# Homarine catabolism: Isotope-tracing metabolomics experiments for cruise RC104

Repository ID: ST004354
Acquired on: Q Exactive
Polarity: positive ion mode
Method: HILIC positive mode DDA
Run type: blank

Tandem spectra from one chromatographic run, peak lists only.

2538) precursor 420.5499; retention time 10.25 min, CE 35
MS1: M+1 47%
```
50.9919;167
51.0816;168
75.0985;160
77.0070;164
140.0170;184
145.9225;196
171.1382;999
203.2592;178
```

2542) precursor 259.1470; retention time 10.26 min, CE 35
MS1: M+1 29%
```
59.9783;340
72.0799;489
72.0939;578
101.9183;411
116.1179;385
188.9418;442
203.9589;412
211.1856;407
212.9587;469
213.9545;417
217.1584;999
220.8484;485
221.0627;952
```

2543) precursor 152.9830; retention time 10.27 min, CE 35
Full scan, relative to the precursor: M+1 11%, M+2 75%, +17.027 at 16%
```
51.9948;665
70.9595;660
80.0253;663
125.0710;819
135.0809;999
```

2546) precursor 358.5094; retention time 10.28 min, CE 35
```
72.0776;295
178.1668;347
220.8806;999
336.9290;319
```

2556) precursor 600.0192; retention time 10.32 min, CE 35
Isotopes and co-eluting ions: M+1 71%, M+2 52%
```
64.0136;933
64.0261;823
209.0968;819
226.9538;999
406.9001;959
466.9681;978
592.9492;942
```

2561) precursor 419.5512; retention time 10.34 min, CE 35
```
78.9428;647
167.1243;659
177.0433;720
179.0404;957
254.1956;556
272.8353;585
287.0438;999
412.3917;591
```

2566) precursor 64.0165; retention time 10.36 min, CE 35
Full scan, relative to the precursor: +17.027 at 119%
```
51.4206;999
52.1034;903
60.5861;944
62.3251;970
```

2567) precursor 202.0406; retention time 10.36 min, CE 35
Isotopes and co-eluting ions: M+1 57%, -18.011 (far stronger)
```
63.8964;132
78.9245;365
127.1666;123
137.9983;472
140.8548;120
155.9640;134
155.9717;273
156.0087;999
173.9738;352
178.9790;237
179.0246;203
179.8470;149
196.9905;141
197.0076;145
```

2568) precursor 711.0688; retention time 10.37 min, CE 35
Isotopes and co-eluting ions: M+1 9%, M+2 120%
```
71.0378;160
88.0641;377
90.0610;59
177.0435;999
179.0404;599
181.0375;83
230.0471;62
283.0496;549
285.0468;702
287.0436;195
336.0529;377
338.0498;807
340.0470;284
391.0534;98
```

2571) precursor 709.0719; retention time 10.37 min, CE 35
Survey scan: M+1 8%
```
71.0377;135
88.0641;346
105.0904;38
177.0435;999
179.0404;259
194.0703;30
230.0467;54
232.0435;33
283.0497;635
285.0469;389
336.0529;652
338.0500;512
389.0555;28
391.0518;31
```

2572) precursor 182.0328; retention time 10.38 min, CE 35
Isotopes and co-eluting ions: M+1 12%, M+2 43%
```
58.9541;72
94.9750;13
99.9710;19
99.9803;76
117.9907;697
136.0011;999
136.0758;11
141.0064;119
154.0108;12
159.0170;224
182.0331;20
```

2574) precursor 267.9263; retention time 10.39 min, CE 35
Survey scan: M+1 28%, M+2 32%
```
75.0489;999
96.0811;942
196.1546;981
```
